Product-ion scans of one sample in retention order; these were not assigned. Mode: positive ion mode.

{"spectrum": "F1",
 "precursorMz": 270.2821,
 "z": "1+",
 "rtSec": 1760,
 "peak_list": [[109.094,0.01],[111.124,0.01],[158.129,1.00],[177.229,0.03],[178.161,0.02],[196.244,0.01],[197.243,0.05],[198.128,0.06],[213.257,0.03],[214.217,0.02],[215.206,0.47],[216.228,0.24],[252.239,0.10],[253.314,0.07]]}

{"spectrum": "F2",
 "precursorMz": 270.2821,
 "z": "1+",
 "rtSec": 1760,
 "peak_list": [[81.100,0.01],[95.056,0.01],[109.098,0.02],[143.180,0.01],[156.165,0.01],[158.126,1.00],[158.942,0.03],[177.169,0.02],[197.205,0.05],[198.229,0.07],[215.166,0.52],[216.172,0.26],[233.258,0.01],[234.240,0.03],[242.262,0.01],[252.214,0.10],[253.255,0.05]]}

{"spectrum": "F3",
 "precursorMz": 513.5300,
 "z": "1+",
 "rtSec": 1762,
 "peak_list": [[256.225,0.49],[257.197,1.00],[258.201,0.54]]}

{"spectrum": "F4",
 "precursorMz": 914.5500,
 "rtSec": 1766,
 "peak_list": [[249.229,0.44],[278.263,0.18],[309.362,0.47],[312.234,0.41],[349.177,0.32],[353.233,0.15],[407.118,0.23],[408.104,0.29],[415.412,0.37],[479.721,0.15],[500.380,0.24],[523.367,0.28],[572.630,0.22],[621.279,0.25],[627.467,0.51],[637.597,0.60],[672.793,0.57],[680.338,0.26],[690.856,0.56],[724.558,0.18],[735.355,0.59],[754.514,0.51],[787.207,0.75],[791.437,0.31],[802.499,0.27],[823.599,0.33],[824.659,0.17],[840.474,0.68],[841.886,0.33],[857.823,0.26],[858.589,0.35],[879.516,0.41],[886.631,0.20],[888.846,0.25],[896.674,1.00],[897.864,0.25]]}

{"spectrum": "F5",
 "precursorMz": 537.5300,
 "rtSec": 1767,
 "peak_list": [[149.046,0.10],[256.266,0.58],[257.269,0.07],[280.284,0.05],[281.297,0.11],[282.051,0.07],[282.283,0.51],[282.728,0.31],[291.735,0.07],[295.130,0.05],[299.066,0.15],[299.309,0.20],[300.066,0.16],[385.015,0.05],[402.139,0.05],[404.433,0.07],[410.356,1.00],[411.819,0.04],[504.119,0.06]]}

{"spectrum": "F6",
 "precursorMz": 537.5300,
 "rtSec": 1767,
 "peak_list": [[247.201,0.02],[256.233,0.41],[257.230,0.05],[258.216,0.02],[265.214,0.04],[280.237,0.10],[281.253,0.24],[282.259,1.00],[299.236,0.02],[410.313,0.20],[504.204,0.02],[519.572,0.04],[520.258,0.05],[521.174,0.02]]}

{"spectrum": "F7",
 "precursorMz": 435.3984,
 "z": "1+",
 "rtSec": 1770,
 "peak_list": [[109.130,0.02],[154.106,0.43],[171.117,1.00],[282.347,0.01],[379.174,0.02],[400.386,0.04],[401.371,0.01],[418.356,0.73],[419.028,0.03]]}

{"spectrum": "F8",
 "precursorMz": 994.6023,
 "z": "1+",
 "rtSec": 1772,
 "peak_list": [[106.138,0.47],[203.133,0.46],[264.100,0.45],[435.357,0.46],[468.155,0.44],[512.723,0.50],[525.164,1.00],[695.120,0.45],[724.111,0.44],[750.737,0.46],[764.260,0.61],[795.738,0.49],[827.108,0.41],[878.222,0.52],[881.894,0.43],[948.401,0.58],[964.978,0.54]]}

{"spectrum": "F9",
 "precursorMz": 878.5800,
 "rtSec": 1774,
 "peak_list": [[272.297,0.04],[313.269,0.07],[366.069,0.05],[404.019,0.04],[515.615,0.03],[523.836,0.05],[549.586,0.04],[551.713,0.06],[563.261,0.03],[565.049,0.04],[578.719,0.08],[579.640,0.06],[580.695,0.06],[605.464,0.11],[621.385,0.04],[622.354,0.66],[623.342,1.00],[624.166,0.09],[626.026,0.05],[635.779,0.02],[674.286,0.06],[707.432,0.05],[785.556,0.05],[790.487,0.05],[807.004,0.02],[811.772,0.05],[817.473,0.03],[818.525,0.05],[823.292,0.05],[835.505,0.08],[836.548,0.06],[842.917,0.09],[843.719,0.08],[850.521,0.09],[860.689,0.04],[861.781,0.11]]}

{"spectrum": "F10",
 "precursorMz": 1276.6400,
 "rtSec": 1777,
 "peak_list": [[413.201,0.10],[471.230,0.15],[526.277,0.08],[527.428,0.10],[528.191,0.09],[581.308,0.20],[582.461,0.18],[583.232,0.09],[584.372,0.09],[637.437,0.31],[638.331,0.55],[639.431,1.00],[640.390,0.67],[641.216,0.05],[823.946,0.04],[957.940,0.27],[959.118,0.32],[967.029,0.09],[1032.834,0.28],[1047.683,0.10],[1051.629,0.10],[1071.330,0.05],[1251.958,0.03],[1257.873,0.12],[1258.998,0.29]]}

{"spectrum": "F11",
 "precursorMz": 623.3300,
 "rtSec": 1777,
 "peak_list": [[147.118,0.01],[295.112,0.01],[296.116,0.01],[378.098,0.01],[433.159,0.04],[434.162,0.07],[435.164,0.03],[566.255,0.01],[623.324,1.00]]}

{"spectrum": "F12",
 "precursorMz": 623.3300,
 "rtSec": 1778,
 "peak_list": [[215.155,0.04],[216.089,0.03],[241.135,0.04],[242.265,0.05],[243.227,0.03],[245.081,0.03],[271.263,0.06],[272.217,0.05],[273.258,0.05],[279.166,0.04],[280.165,0.04],[296.215,0.03],[335.223,0.06],[336.226,0.12],[337.166,0.08],[351.201,0.03],[352.169,0.04],[353.298,0.03],[354.227,0.04],[361.177,0.03],[377.052,0.05],[378.085,0.07],[417.251,0.16],[433.153,0.33],[434.174,0.56],[435.147,0.24],[454.247,0.06],[455.247,0.04],[509.272,0.05],[510.240,0.25],[511.223,0.39],[565.329,0.03],[566.309,0.38],[567.290,1.00],[568.195,0.03],[605.420,0.04]]}

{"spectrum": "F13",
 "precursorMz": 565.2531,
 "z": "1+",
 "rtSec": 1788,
 "peak_list": [[95.087,0.02],[111.045,0.03],[147.119,0.04],[159.082,0.09],[175.016,0.03],[193.043,0.03],[213.165,0.03],[215.145,0.20],[219.177,0.10],[220.180,0.05],[223.054,0.30],[231.081,0.03],[234.222,0.02],[241.064,0.07],[243.179,0.02],[271.208,0.37],[279.117,0.29],[281.299,0.05],[282.282,0.19],[297.128,0.39],[299.309,0.10],[309.332,0.05],[310.313,0.17],[327.200,0.16],[327.340,0.09],[335.180,0.20],[346.182,0.03],[377.095,0.19],[397.068,0.03],[452.092,0.05],[453.077,0.03],[453.131,0.20],[508.153,0.07],[509.141,0.19],[509.203,0.31],[565.261,1.00]]}

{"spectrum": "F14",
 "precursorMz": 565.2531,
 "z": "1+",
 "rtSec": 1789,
 "peak_list": [[215.136,0.04],[219.212,0.01],[241.161,0.04],[243.232,0.01],[271.184,0.11],[279.118,0.03],[281.270,0.05],[282.270,0.02],[297.073,0.05],[299.350,0.03],[309.309,0.08],[310.291,0.02],[327.363,0.03],[335.152,0.14],[346.289,0.03],[347.188,0.04],[377.193,0.01],[453.184,0.07],[493.425,0.01],[508.307,0.02],[509.242,1.00],[510.233,0.02],[547.420,0.05],[548.437,0.01]]}

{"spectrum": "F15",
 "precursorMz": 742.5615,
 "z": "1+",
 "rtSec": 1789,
 "peak_list": [[120.058,0.03],[147.118,0.07],[160.113,0.03],[184.075,0.09],[256.267,0.04],[270.762,0.03],[283.265,0.11],[311.298,0.08],[319.111,0.25],[347.976,0.03],[375.176,1.00],[431.239,0.12],[536.642,0.03],[552.518,0.03],[658.224,0.05],[660.303,0.07]]}

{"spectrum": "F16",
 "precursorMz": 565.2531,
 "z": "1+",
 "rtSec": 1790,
 "peak_list": [[215.160,0.03],[241.182,0.03],[271.184,0.07],[279.096,0.04],[281.346,0.04],[297.197,0.05],[299.354,0.02],[309.273,0.08],[310.289,0.02],[327.340,0.02],[335.135,0.14],[346.187,0.03],[347.159,0.04],[377.243,0.01],[424.427,0.02],[437.885,0.01],[453.194,0.07],[509.211,1.00],[510.176,0.02],[547.632,0.04],[548.348,0.02]]}

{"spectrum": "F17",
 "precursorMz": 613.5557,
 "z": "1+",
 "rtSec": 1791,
 "peak_list": [[213.232,0.03],[257.170,0.08],[283.262,0.03],[332.137,0.03],[355.165,0.08],[356.214,0.11],[357.189,0.22],[358.166,0.60],[359.127,0.09],[367.366,0.36],[367.968,0.09],[373.114,0.04],[374.140,0.03],[407.171,0.03],[443.285,0.03],[449.344,0.03],[484.299,0.46],[486.504,0.04],[500.361,0.03],[501.386,0.06],[523.288,0.03],[540.262,0.16],[556.556,0.32],[557.447,1.00],[558.237,0.08],[574.700,0.05],[577.630,0.04],[578.555,0.04],[583.465,0.05],[585.664,0.05],[595.471,0.29],[596.484,0.25],[597.348,0.04],[603.989,0.05],[605.249,0.03],[608.602,0.04]]}

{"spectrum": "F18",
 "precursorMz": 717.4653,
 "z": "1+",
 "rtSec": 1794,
 "peak_list": [[110.907,0.07],[113.862,0.05],[135.082,0.14],[149.097,0.09],[184.075,0.35],[191.145,1.00],[192.148,0.18],[231.733,0.07],[242.910,0.06],[255.887,0.06],[309.757,0.06],[357.797,0.07],[368.027,0.06],[467.254,0.07],[511.524,0.06],[514.501,0.06],[561.866,0.07],[659.293,0.14],[704.831,0.06]]}

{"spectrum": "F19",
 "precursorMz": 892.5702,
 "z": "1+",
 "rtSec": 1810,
 "peak_list": [[91.943,0.01],[100.969,0.02],[149.988,0.02],[152.026,0.01],[170.804,0.02],[201.870,0.02],[240.822,0.02],[256.267,0.16],[298.716,0.01],[337.023,0.02],[393.089,0.08],[469.107,0.03],[525.184,0.17],[526.167,0.04],[536.918,0.02],[550.785,0.02],[581.249,1.00],[637.311,0.43],[654.297,0.03],[721.953,0.02],[812.560,0.02],[841.205,0.02],[844.481,0.02]]}

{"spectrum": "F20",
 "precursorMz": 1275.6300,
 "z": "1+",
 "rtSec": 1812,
 "peak_list": [[337.134,0.02],[393.116,0.02],[469.250,0.02],[470.305,0.03],[525.281,0.12],[526.262,0.17],[527.281,0.06],[528.123,0.01],[581.297,0.33],[582.290,0.49],[583.306,0.20],[583.931,0.02],[637.403,0.69],[638.331,1.00],[639.362,0.70],[640.402,0.02]]}

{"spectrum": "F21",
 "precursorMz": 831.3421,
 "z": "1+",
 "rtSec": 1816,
 "peak_list": [[96.028,0.04],[116.969,0.58],[179.897,0.05],[184.075,0.19],[195.038,1.00],[246.278,0.04],[246.287,0.04],[263.070,0.05],[283.268,0.07],[311.300,0.09],[354.369,0.04],[425.854,0.04],[438.150,0.04],[525.167,0.06],[532.422,0.05],[756.905,0.04],[759.202,0.04],[798.221,0.05],[798.850,0.04]]}

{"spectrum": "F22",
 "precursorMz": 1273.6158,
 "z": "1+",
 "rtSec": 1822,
 "peak_list": [[469.174,0.03],[525.193,0.18],[581.281,0.40],[637.348,1.00],[638.109,0.05]]}

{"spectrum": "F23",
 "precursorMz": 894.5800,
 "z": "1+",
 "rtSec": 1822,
 "peak_list": [[258.234,0.01],[311.350,0.01],[581.439,0.01],[582.384,0.02],[583.464,0.03],[637.307,0.20],[638.327,0.92],[639.300,1.00],[640.423,0.02],[789.229,0.01]]}

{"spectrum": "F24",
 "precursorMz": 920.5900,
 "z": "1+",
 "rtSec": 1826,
 "peak_list": [[282.186,0.01],[581.317,0.01],[582.248,0.05],[583.240,0.03],[637.342,0.26],[638.305,0.92],[639.304,1.00],[640.208,0.02]]}

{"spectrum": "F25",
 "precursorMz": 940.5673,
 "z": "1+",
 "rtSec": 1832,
 "peak_list": [[304.187,0.07],[659.386,1.00],[799.520,0.65],[800.144,0.12],[823.606,0.04],[881.339,0.09]]}

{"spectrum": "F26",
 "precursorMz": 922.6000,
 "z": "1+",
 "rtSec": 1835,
 "peak_list": [[283.166,0.01],[284.357,0.02],[583.315,0.02],[584.397,0.03],[637.454,0.05],[638.393,0.24],[639.376,0.69],[640.366,1.00],[641.440,0.63]]}

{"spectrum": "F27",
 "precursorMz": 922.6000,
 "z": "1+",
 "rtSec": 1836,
 "peak_list": [[283.338,0.02],[582.297,0.02],[583.254,0.05],[584.317,0.03],[585.321,0.02],[604.144,0.01],[637.310,0.04],[638.376,0.21],[639.333,0.51],[640.299,1.00],[641.393,0.62],[643.021,0.01]]}

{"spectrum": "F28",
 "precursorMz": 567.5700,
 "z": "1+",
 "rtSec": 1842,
 "peak_list": [[161.103,0.04],[221.231,0.03],[233.195,0.09],[242.081,0.04],[251.186,0.09],[253.142,0.03],[284.286,0.85],[335.354,0.05],[337.031,0.06],[338.201,0.08],[358.691,0.24],[370.799,0.10],[401.782,0.06],[405.317,0.09],[413.473,0.03],[425.358,0.17],[426.932,0.14],[455.194,0.14],[457.357,0.03],[495.549,0.12],[504.561,0.08],[505.605,0.04],[507.589,0.04],[511.305,1.00],[512.292,0.08],[529.410,0.54],[531.449,0.04],[532.609,0.06],[539.271,0.06],[549.523,0.39],[550.539,0.10]]}

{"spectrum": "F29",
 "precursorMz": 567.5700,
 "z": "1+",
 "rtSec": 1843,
 "peak_list": [[181.119,0.15],[213.062,0.07],[249.090,0.27],[250.233,0.14],[267.284,0.10],[282.320,0.18],[283.272,0.64],[284.355,1.00],[285.292,0.43],[299.112,0.06],[308.084,0.06],[310.116,0.12],[311.080,0.07],[325.280,0.07],[335.681,0.06],[337.187,0.15],[367.251,0.08],[377.006,0.18],[393.244,0.11],[423.288,0.07],[439.504,0.07],[455.309,0.32],[457.245,0.06],[479.459,0.08],[485.174,0.09],[491.343,0.26],[497.209,0.13],[507.461,0.14],[509.185,0.11],[511.219,0.37],[520.461,0.08],[533.276,0.05],[535.166,0.08],[549.542,0.51],[550.648,0.33]]}

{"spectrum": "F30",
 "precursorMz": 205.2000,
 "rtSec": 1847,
 "peak_list": [[81.076,0.09],[95.110,0.22],[107.134,0.22],[109.082,0.34],[121.104,0.78],[121.887,0.01],[133.116,0.01],[135.116,1.00],[135.999,0.02],[137.140,0.04],[139.117,0.01],[149.115,0.95],[149.849,0.02],[163.213,0.42],[177.132,0.07],[199.099,0.02]]}

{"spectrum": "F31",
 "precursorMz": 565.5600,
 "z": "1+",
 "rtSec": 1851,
 "peak_list": [[247.296,0.01],[265.274,0.02],[266.315,0.03],[282.276,0.53],[283.295,1.00],[284.288,0.48],[284.979,0.02],[509.289,0.01]]}

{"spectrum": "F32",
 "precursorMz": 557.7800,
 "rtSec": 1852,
 "peak_list": [[191.177,0.02],[201.186,0.03],[207.168,0.02],[214.273,0.02],[262.279,0.03],[264.188,0.04],[272.877,0.04],[276.185,0.05],[291.318,0.08],[309.354,0.04],[312.932,0.04],[327.137,0.03],[339.291,0.03],[357.666,0.02],[365.220,0.07],[369.339,0.04],[408.009,0.03],[413.285,0.03],[416.128,0.15],[417.287,0.14],[428.373,0.07],[435.519,0.04],[445.453,0.02],[479.476,0.09],[484.304,0.05],[485.766,0.03],[487.477,0.03],[500.235,0.06],[501.270,0.28],[505.557,0.06],[521.429,0.04],[522.651,0.13],[523.633,0.05],[539.388,0.33],[540.525,1.00],[541.341,0.04]]}

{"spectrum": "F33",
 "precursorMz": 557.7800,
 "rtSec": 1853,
 "peak_list": [[178.182,0.04],[233.118,0.02],[253.151,0.02],[254.107,0.04],[264.201,0.02],[274.248,0.03],[289.100,0.02],[291.117,0.02],[347.281,0.03],[351.159,0.07],[372.353,0.02],[382.025,0.04],[385.346,0.02],[409.267,0.02],[414.357,0.07],[417.154,0.07],[425.316,0.02],[442.696,0.02],[447.196,0.04],[457.421,0.04],[468.502,0.05],[485.299,0.02],[486.443,0.05],[498.484,0.02],[501.329,0.25],[502.201,0.05],[504.000,0.03],[512.597,0.03],[513.752,0.02],[522.536,0.20],[523.640,0.08],[525.420,0.03],[539.508,0.21],[540.583,1.00],[541.455,0.03],[549.055,0.20]]}

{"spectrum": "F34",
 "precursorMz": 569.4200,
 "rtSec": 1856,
 "peak_list": [[145.094,0.01],[258.209,0.01],[260.188,0.01],[286.345,0.02],[288.267,1.00],[297.349,0.02],[302.289,0.02],[319.156,0.01],[338.316,0.01],[343.059,0.01],[355.272,0.02],[385.446,0.01],[397.465,0.01],[402.720,0.01],[411.279,0.01],[420.711,0.02],[428.989,0.13],[442.705,0.02],[457.337,0.04],[481.240,0.01],[493.568,0.02],[497.599,0.01],[508.224,0.01],[509.563,0.01],[513.250,0.19],[530.538,0.01],[535.554,0.01],[537.427,0.02],[539.454,0.01],[551.631,0.11],[552.576,0.04],[560.365,0.02]]}

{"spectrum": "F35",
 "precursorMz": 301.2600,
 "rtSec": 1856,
 "peak_list": [[161.120,0.02],[170.125,0.02],[301.256,1.00]]}

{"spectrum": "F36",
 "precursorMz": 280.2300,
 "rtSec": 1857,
 "peak_list": [[95.087,0.13],[97.102,0.07],[100.077,0.04],[109.102,0.10],[111.118,0.03],[114.092,0.09],[121.103,0.03],[123.118,0.11],[128.108,0.07],[135.119,0.05],[137.134,0.07],[142.124,0.09],[147.119,0.05],[149.134,0.09],[151.150,0.05],[154.127,0.03],[156.140,0.06],[161.135,0.04],[163.149,0.06],[165.166,0.08],[166.856,0.02],[170.156,0.07],[175.149,0.06],[179.182,0.06],[184.172,0.08],[194.031,0.03],[198.187,0.04],[219.211,0.04],[221.229,0.08],[245.229,0.62],[263.240,1.00]]}

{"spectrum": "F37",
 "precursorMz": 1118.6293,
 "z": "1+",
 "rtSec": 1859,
 "peak_list": [[301.152,0.09],[341.372,0.26],[464.234,0.03],[472.348,0.09],[482.541,0.60],[637.420,0.05],[741.927,0.22],[807.379,0.06],[808.827,0.08],[814.572,0.04],[976.906,0.36],[977.866,0.18],[978.548,1.00],[1028.575,0.11],[1058.535,0.07],[1062.446,0.21],[1072.385,0.05],[1086.322,0.06],[1100.909,0.09],[1101.684,0.17]]}

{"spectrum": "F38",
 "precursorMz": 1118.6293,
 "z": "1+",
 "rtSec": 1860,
 "peak_list": [[341.254,0.18],[411.163,0.06],[463.414,0.02],[464.436,0.21],[482.314,1.00],[483.412,0.07],[490.321,0.05],[637.362,0.05],[659.382,0.04],[698.501,0.05],[743.074,0.04],[766.691,0.08],[769.526,0.05],[775.492,0.06],[788.449,0.04],[800.530,0.30],[836.421,0.11],[837.194,0.10],[864.042,0.02],[868.258,0.04],[902.950,0.03],[955.628,0.05],[978.380,0.72],[1005.785,0.05],[1010.296,0.06],[1028.636,0.20],[1059.205,0.05],[1069.826,0.04],[1071.105,0.06],[1079.907,0.04],[1088.323,0.03],[1100.840,0.24],[1101.933,0.06]]}

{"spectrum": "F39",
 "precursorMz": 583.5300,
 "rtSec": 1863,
 "peak_list": [[104.966,0.01],[147.118,0.02],[179.780,0.01],[239.049,0.02],[240.048,0.01],[274.970,0.01],[282.916,0.01],[301.256,1.00],[301.758,1.00],[302.259,0.04],[337.027,0.05],[338.031,0.08],[339.032,0.06],[393.092,0.04],[394.094,0.13],[395.096,0.12],[467.785,0.01],[470.125,0.04],[471.130,0.06],[526.188,0.07],[527.192,0.31]]}

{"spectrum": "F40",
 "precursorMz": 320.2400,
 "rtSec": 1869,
 "peak_list": [[90.046,0.09],[128.107,0.09],[130.969,0.08],[137.844,0.10],[211.752,0.09],[263.050,0.22],[264.053,1.00],[318.214,0.19]]}

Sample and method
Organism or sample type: Mus musculus
Acquired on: LTQ Orbitrap Velos
Preparation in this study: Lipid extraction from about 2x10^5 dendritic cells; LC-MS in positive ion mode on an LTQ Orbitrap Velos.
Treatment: West Nile virus wild type (WNV-NY)
Time: 12 h
Material: dendritic cells
Method: lipidomics, positive mode, LTQ Orbitrap Velos
Project: Mouse dendritic cell lipidome response to wild-type West Nile virus (WNV-NY)
Tags: omics, proteomics, West Nile virus
